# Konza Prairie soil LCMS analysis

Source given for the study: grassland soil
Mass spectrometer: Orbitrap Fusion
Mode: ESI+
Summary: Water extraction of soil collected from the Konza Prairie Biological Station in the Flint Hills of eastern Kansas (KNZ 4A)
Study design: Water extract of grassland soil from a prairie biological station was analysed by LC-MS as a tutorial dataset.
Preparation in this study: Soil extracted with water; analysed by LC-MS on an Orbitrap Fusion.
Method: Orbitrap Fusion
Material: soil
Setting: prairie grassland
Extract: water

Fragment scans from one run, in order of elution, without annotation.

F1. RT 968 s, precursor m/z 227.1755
<10%: 69.897	84.951	97.095	100.903	109.017	115.989	123.028	134.989	145.117	149.092	181.023	195.041. 10-30%: 54.961	83.899	209.216. >30%: 100.050.

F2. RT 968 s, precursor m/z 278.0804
<10%: 88.066	139.933	169.049	186.909	187.918	197.247	200.119	218.131	220.136	224.928	260.067. 10-30%: 60.016	110.948	139.034. >30%: 94.952	154.103	198.085	243.004.

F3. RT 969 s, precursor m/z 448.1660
<10%: 72.957	115.082	162.167	208.952	213.001	252.303. 10-30%: 60.900	96.970	99.008	144.154	162.923. >30%: 85.045	90.971	126.906	144.895.

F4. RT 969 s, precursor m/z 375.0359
<10%: 197.094	200.972	219.989	255.937	280.227	284.910	343.893. 10-30%: 113.025	133.015	168.905	204.894	237.868	252.805	270.929	295.160. >30%: 186.802	262.962	280.938.

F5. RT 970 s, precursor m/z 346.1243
<10%: 195.078	254.013	286.004	293.028	329.187. 10-30%: 87.917	116.076	125.028	167.000	167.989	196.117	212.967	269.083. >30%: 69.933	185.011	231.038	241.121	311.076.

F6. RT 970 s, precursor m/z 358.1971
<10%: 101.877	143.068	180.001	211.105	221.743	261.066	340.237. 10-30%: 83.949	132.017	199.082	208.197	322.132. >30%: 69.964	85.965	180.990	183.098	208.999	229.079.

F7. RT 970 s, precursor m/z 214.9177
<10%: 95.063	108.998	114.101	115.070	126.003	151.010	183.025	201.106. 10-30%: 168.920	204.824. >30%: 186.834.

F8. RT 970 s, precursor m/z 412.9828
10-30%: 168.919	186.930	195.118	215.100	241.014	275.750	314.902	315.969	322.920	342.314. >30%: 69.995	141.008	213.133	245.032	318.999	336.952	343.957	361.931.

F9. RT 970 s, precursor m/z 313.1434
<10%: 168.965	214.179	224.847	242.897	252.798	263.006	270.914	280.843. 10-30%: 186.912. >30%: 90.921	148.935.

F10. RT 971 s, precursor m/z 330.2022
<10%: 73.935	86.021	153.066	169.104	223.019	227.004. 10-30%: 71.949	91.049	148.878	170.972	224.981. >30%: 69.983	229.144	231.070.

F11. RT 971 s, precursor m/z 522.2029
<10%: 180.797	314.179	321.684	324.110	357.820	414.231	487.802. 10-30%: 91.003	96.983	144.180	262.080	319.229	400.991	419.084. >30%: 84.968	126.995	144.919	162.859.

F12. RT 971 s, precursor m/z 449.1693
10-30%: 95.915	97.132	98.969	188.919	189.988	196.015	252.261	303.021	318.113	336.890	384.670	404.992. >30%: 84.971	90.988	127.020	144.992	146.066	271.840.

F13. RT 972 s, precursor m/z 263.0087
10-30%: 159.099	181.042	201.084	207.027. >30%: 69.900	84.001	84.897	102.060	129.892	169.837	184.936	186.981	188.856	199.082	202.979	213.210	216.975	245.062.

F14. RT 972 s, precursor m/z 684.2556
<10%: 91.085	109.009	359.027. 10-30%: 96.994	162.944. >30%: 84.922	127.045	144.879.

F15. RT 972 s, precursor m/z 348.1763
<10%: 84.011	100.946	101.878	120.059	128.124	128.935	140.980	155.083	184.232	194.935	203.006	215.132	229.056. 10-30%: 85.948	156.160	183.100. >30%: 173.037	201.072.

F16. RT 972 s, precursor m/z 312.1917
<10%: 72.005	125.969	197.173. 10-30%: 115.982. >30%: 69.937	169.018	213.082.

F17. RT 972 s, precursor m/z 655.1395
<10%: 214.930	329.019. 10-30%: 358.995	407.025. >30%: 245.031	262.864	304.990	316.949.

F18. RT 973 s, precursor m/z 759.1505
<10%: 140.148	248.853	303.045	320.952	389.123	393.257	495.427. 10-30%: 230.892	315.002. >30%: 363.074.

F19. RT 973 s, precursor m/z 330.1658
<10%: 72.050	85.935	115.911	129.084	199.051	213.150. 10-30%: 90.931	149.014	171.078	222.991	225.054. >30%: 69.917	229.185	231.027.

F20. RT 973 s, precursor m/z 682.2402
<10%: 125.150	162.924	168.917	253.317	520.363. 10-30%: 84.928	96.985	126.914	133.000	160.957	241.056	287.064. >30%: 144.843	304.969.

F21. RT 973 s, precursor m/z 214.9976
<10%: 68.998	80.970	95.031	109.021	113.939	116.055	123.128	126.905	137.011	150.860	154.931	186.175	188.923	200.988. 10-30%: 115.002	168.923	204.911. >30%: 186.831.

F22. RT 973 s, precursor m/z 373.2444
<10%: 154.012	226.114. 10-30%: 69.949	84.029	98.062	129.943	143.004	161.058	180.086	180.973	208.121	209.111	245.103	331.211	355.139. >30%: 112.011	172.001	213.157.

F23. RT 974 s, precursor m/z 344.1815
<10%: 88.047	125.052	182.997. 10-30%: 85.924	154.901	166.908	181.142	195.941	209.008	212.967	215.098	245.020	267.107	309.124	327.132. >30%: 69.928	185.006	229.048.

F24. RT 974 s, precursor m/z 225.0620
<10%: 84.874	96.867	98.869	105.072	108.974	121.159	137.111	138.959	151.196	178.859	207.190. 10-30%: 94.993	123.052	141.022	153.950. >30%: 112.942.

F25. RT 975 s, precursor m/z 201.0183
10-30%: 59.989	97.061	111.060	125.017. >30%: 68.881	70.932	80.976	85.946	95.002	98.020	99.969	109.072	122.935	141.020	154.904	169.032	183.979	186.976.

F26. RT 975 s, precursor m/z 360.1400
10-30%: 104.857	124.965	166.990	181.155	182.170	196.120	209.090	212.995	217.219	226.984	231.120	255.068	325.124	342.073. >30%: 69.938	162.985	185.003	245.083.

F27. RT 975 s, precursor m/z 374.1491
10-30%: 60.002	84.917	111.997	122.936	131.130	173.037	181.077	196.218	197.126	209.169	214.152	235.124	244.972	286.204	314.920. >30%: 113.087	171.960	294.183.

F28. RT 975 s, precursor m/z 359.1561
10-30%: 130.053	133.070	162.143	182.097	196.049	230.077. >30%: 69.907	111.983	129.107	171.980	180.068	181.053	208.127	209.084	212.967	231.073	291.013	341.073.

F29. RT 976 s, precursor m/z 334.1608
<10%: 154.983	183.011	184.170	185.127. 10-30%: 141.032	156.023	173.111	187.145. >30%: 86.049	201.084.

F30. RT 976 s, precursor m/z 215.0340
<10%: 68.994	97.966. 10-30%: 56.972	68.051	84.919	95.008	113.997	115.023	116.081	126.947	137.033	138.139	150.944	182.921	198.021. >30%: 168.898	186.973	204.781.
